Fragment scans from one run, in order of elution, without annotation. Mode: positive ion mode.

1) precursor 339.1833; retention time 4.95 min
Top (50-100%): 339.1837. High (15-50%): 337.1646, 137.0346. Mid (4-15%): 325.1537, 275.0959, 204.9117, 197.1136, 194.0963, 189.1122, 183.0961, 165.0005, 159.0956, 159.0585, 157.0820, 143.0612, 142.0519, 138.0390, 135.0541, 131.0620, 130.9755, 117.0430, 114.8902, 93.0398, 91.0246.

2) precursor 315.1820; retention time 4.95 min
Top (50-100%): 315.1816, 143.0619, 141.0466, 131.0616, 129.0449, 117.0444, 105.0436, 91.0257. High (15-50%): 183.0959, 181.0829, 169.0788, 167.0629, 161.0746, 159.0962, 157.0790, 155.0623, 145.0784, 142.0526, 135.0566, 133.0761, 128.0353, 119.0598, 115.0279, 109.0385, 107.0574, 93.0415, 81.0394, 79.0230.

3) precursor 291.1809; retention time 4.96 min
Top (50-100%): 177.1073. High (15-50%): 151.0892, 135.0562, 131.0606, 117.0438, 107.0226, 105.0430, 93.0410, 91.0252, 79.0240. Mid (4-15%): 161.0744, 159.0962, 157.0815, 149.0731, 147.0921, 145.0778, 141.0670, 133.0756, 121.0760, 121.0384, 119.0597, 109.0752, 107.0571, 99.0538, 95.0570, 95.0201, 81.0395, 67.0215.

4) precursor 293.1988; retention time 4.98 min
Top (50-100%): 177.1071. High (15-50%): 161.0736, 159.0951, 151.0886, 149.0732, 135.0568, 133.0767, 131.0605, 121.0387, 119.0595, 117.0444, 107.0230, 105.0413, 93.0408, 91.0258, 79.0238. Mid (4-15%): 178.1104, 149.1101, 147.0936, 145.0781, 135.0908, 129.0447, 109.0737, 97.0358, 95.0574, 95.0204, 83.0180, 81.0396.

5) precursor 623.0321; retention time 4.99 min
Top (50-100%): 623.0319, 540.0034. High (15-50%): 558.0156, 477.9851, 475.9911, 455.9825, 393.9635. Mid (4-15%): 541.0062, 457.9803, 415.9666, 413.9700, 395.9589, 373.9575, 353.9461, 351.9509, 331.9441, 289.9318.

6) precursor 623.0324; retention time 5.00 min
Top (50-100%): 623.0320, 540.0041. High (15-50%): 558.0154, 477.9859, 475.9902, 455.9836, 393.9646. Mid (4-15%): 541.0058, 457.9797, 415.9655, 413.9698, 353.9440, 351.9506, 331.9439, 291.9261, 289.9305. Low (0-4%): 478.9818, 333.9360, 290.9131, 125.9671.

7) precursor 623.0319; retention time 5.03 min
Top (50-100%): 623.0322, 540.0046. High (15-50%): 558.0159, 477.9851, 475.9901, 455.9815, 393.9640. Mid (4-15%): 559.0164, 541.0089, 478.9848, 457.9800, 415.9669, 413.9709, 353.9467, 351.9505, 331.9439, 289.9323, 269.9232. Low (0-4%): 395.9601, 333.9386, 290.9143.

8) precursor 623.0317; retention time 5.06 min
Top (50-100%): 623.0319, 540.0042. High (15-50%): 558.0156, 477.9849, 475.9894, 393.9624. Mid (4-15%): 541.0065, 457.9796, 455.9834, 415.9651, 413.9702, 351.9507, 331.9429, 289.9305. Low (0-4%): 353.9471, 291.9276, 290.9159.

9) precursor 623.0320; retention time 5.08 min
Top (50-100%): 623.0319, 540.0037. High (15-50%): 558.0151, 477.9853, 475.9905, 455.9816, 393.9630. Mid (4-15%): 541.0060, 457.9780, 415.9667, 413.9705, 351.9496, 333.9388, 331.9431, 289.9313, 287.9352. Low (0-4%): 352.9362, 311.9368.

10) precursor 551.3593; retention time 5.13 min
Top (50-100%): 331.1685, 313.1574. High (15-50%): 314.1600, 299.1412, 295.1454, 281.1307. Mid (4-15%): 551.3593, 332.1754, 301.1670, 296.1473, 263.1185. Low (0-4%): 315.1618, 300.1448, 283.1401, 282.1336, 279.1777.

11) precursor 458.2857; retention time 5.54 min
Top (50-100%): 456.2664, 148.0374, 131.0608, 130.0247, 102.0271, 84.0144. High (15-50%): 173.1105, 171.0959, 169.0791, 159.0942, 157.0800, 147.0942, 145.0787, 143.0627, 133.0759, 129.0451, 119.0584, 117.0444, 107.0572, 105.0418, 93.0417, 91.0260, 81.0389, 79.0230. Mid (4-15%): 183.0985, 161.1108, 141.0468, 121.0751.

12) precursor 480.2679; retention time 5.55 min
Top (50-100%): 480.2690. High (15-50%): 349.2030. Mid (4-15%): 478.2500, 170.0223, 152.0092. Low (0-4%): 367.1840, 337.9254, 309.0883, 217.0105, 173.9919.

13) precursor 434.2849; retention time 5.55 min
Top (50-100%): 148.0378, 130.0248. High (15-50%): 287.2257, 269.2115, 203.1614, 171.0963, 157.0781, 147.0938, 133.0762, 131.0607, 119.0601, 105.0423, 102.0271, 93.0407, 91.0252, 84.0138. Mid (4-15%): 259.1926, 199.1298, 189.1453, 185.1141, 175.1250, 161.1111, 145.0799, 143.0625, 129.0434, 121.0750, 117.0453, 81.0393.

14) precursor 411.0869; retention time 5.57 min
Top (50-100%): 411.0873. Mid (4-15%): 308.8782, 245.0980, 228.9268.

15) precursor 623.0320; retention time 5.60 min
Top (50-100%): 623.0319, 540.0043. High (15-50%): 558.0148, 477.9848, 475.9896, 455.9836, 393.9637. Mid (4-15%): 541.0077, 457.9793, 415.9656, 413.9720, 353.9465, 351.9524, 331.9438, 329.9485, 311.9354, 290.9142, 289.9289, 269.9240, 125.9663. Low (0-4%): 559.0188, 395.9595, 287.9339.

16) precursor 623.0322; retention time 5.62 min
Top (50-100%): 623.0327, 540.0045. High (15-50%): 558.0157, 477.9854, 475.9904, 455.9826, 393.9647. Mid (4-15%): 559.0173, 541.0067, 457.9789, 415.9661, 413.9697, 373.9552, 351.9511, 331.9450, 290.9156, 289.9310, 269.9225. Low (0-4%): 478.9825, 395.9598, 353.9461, 291.9260, 287.9351.

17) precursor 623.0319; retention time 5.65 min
Top (50-100%): 623.0326, 540.0037. High (15-50%): 558.0156, 477.9857, 475.9901, 455.9823, 393.9636. Mid (4-15%): 541.0068, 457.9803, 415.9655, 413.9697, 353.9463, 351.9502, 331.9436, 289.9307, 269.9230. Low (0-4%): 373.9562.

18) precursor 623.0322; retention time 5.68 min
Top (50-100%): 623.0323, 540.0037. High (15-50%): 558.0148, 477.9852, 475.9888, 455.9823, 393.9633. Mid (4-15%): 541.0056, 457.9796, 415.9661, 413.9703, 395.9582, 353.9466, 351.9517, 331.9438, 311.9362, 291.9261, 289.9302. Low (0-4%): 373.9581, 333.9399.

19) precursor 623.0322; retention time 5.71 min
Top (50-100%): 623.0319, 540.0036. High (15-50%): 558.0148, 477.9842, 475.9903, 455.9821, 393.9639. Mid (4-15%): 541.0076, 457.9774, 415.9658, 413.9699, 351.9518, 331.9433, 290.9147, 289.9310, 287.9358, 269.9232. Low (0-4%): 559.0197, 478.9848, 353.9460, 291.9261.

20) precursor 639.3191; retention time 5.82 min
Top (50-100%): 639.3170. High (15-50%): 597.2712, 595.3300, 553.2802, 538.2549. Mid (4-15%): 598.2769, 596.3304, 554.2809, 552.2672, 551.2646, 539.2548, 537.2448, 465.2228. Low (0-4%): 599.2789, 593.3004, 579.2665, 561.2427, 540.2543, 536.2486, 535.2606, 523.2396, 520.2076, 495.2660, 480.2516, 466.2329, 434.8607, 366.8908, 316.8898.

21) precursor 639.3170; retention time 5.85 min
Top (50-100%): 639.3154. High (15-50%): 597.2698, 553.2801, 538.2492. Mid (4-15%): 598.2745, 596.3303, 595.3240, 554.2769, 552.2639, 551.2732, 539.2500, 537.2479, 535.2716, 494.2679, 298.8817. Low (0-4%): 535.0790, 533.3192, 289.0323, 90.9468.

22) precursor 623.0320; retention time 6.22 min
Top (50-100%): 623.0316, 540.0038. High (15-50%): 558.0143, 477.9854, 475.9898, 455.9823, 393.9634. Mid (4-15%): 559.0200, 541.0059, 457.9790, 415.9656, 413.9710, 353.9471, 351.9510, 331.9436, 289.9298. Low (0-4%): 291.9272, 269.9238.

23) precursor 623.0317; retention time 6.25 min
Top (50-100%): 623.0314, 540.0039. High (15-50%): 558.0154, 477.9852, 475.9905, 455.9814, 393.9633. Mid (4-15%): 541.0067, 415.9660, 413.9680, 395.9595, 351.9514, 331.9435, 289.9302, 125.9665. Low (0-4%): 457.9802, 353.9474, 269.9231.

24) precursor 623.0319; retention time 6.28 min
Top (50-100%): 623.0314, 540.0035. High (15-50%): 558.0150, 477.9845, 475.9892, 455.9831, 393.9624. Mid (4-15%): 541.0070, 478.9831, 457.9784, 415.9663, 413.9716, 351.9501, 331.9438, 289.9306.

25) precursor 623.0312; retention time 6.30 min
Top (50-100%): 623.0322, 540.0037. High (15-50%): 558.0158, 477.9849, 475.9899, 455.9822, 393.9634. Mid (4-15%): 541.0055, 457.9788, 415.9658, 413.9689, 351.9503, 331.9429, 289.9316. Low (0-4%): 353.9481, 290.9161.

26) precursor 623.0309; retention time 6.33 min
Top (50-100%): 623.0323, 540.0035. High (15-50%): 558.0150, 477.9839, 475.9881, 455.9820, 393.9635. Mid (4-15%): 541.0083, 478.9838, 457.9784, 415.9661, 413.9714, 353.9476, 351.9510, 331.9426, 289.9304. Low (0-4%): 559.0178, 269.9244.

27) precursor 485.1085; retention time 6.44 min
Top (50-100%): 485.1076. Low (0-4%): 224.9322.

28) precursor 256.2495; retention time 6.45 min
Top (50-100%): 256.2490. Mid (4-15%): 158.9060, 116.0796, 102.0639, 88.0461. Low (0-4%): 188.8978, 98.9603, 84.9302.

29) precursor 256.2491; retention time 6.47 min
Top (50-100%): 256.2494. High (15-50%): 88.0476. Mid (4-15%): 170.0877, 130.0969, 116.0804, 102.0631, 71.0550. Low (0-4%): 194.9348, 85.0727.

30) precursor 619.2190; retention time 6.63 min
Top (50-100%): 540.0029. High (15-50%): 619.2188, 558.0156, 534.2211, 532.2078, 477.9859, 475.9897, 472.2197, 455.9816, 413.9712, 393.9623. Mid (4-15%): 559.1925, 541.0046, 535.2274, 533.2128, 499.2081, 498.1990, 497.1943, 489.2199, 488.2185, 474.2362, 473.2253, 471.2146, 457.9833, 415.9644, 351.9514, 331.9432, 289.9319.

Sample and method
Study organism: Rivulariaceae
Mass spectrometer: maXis
Method: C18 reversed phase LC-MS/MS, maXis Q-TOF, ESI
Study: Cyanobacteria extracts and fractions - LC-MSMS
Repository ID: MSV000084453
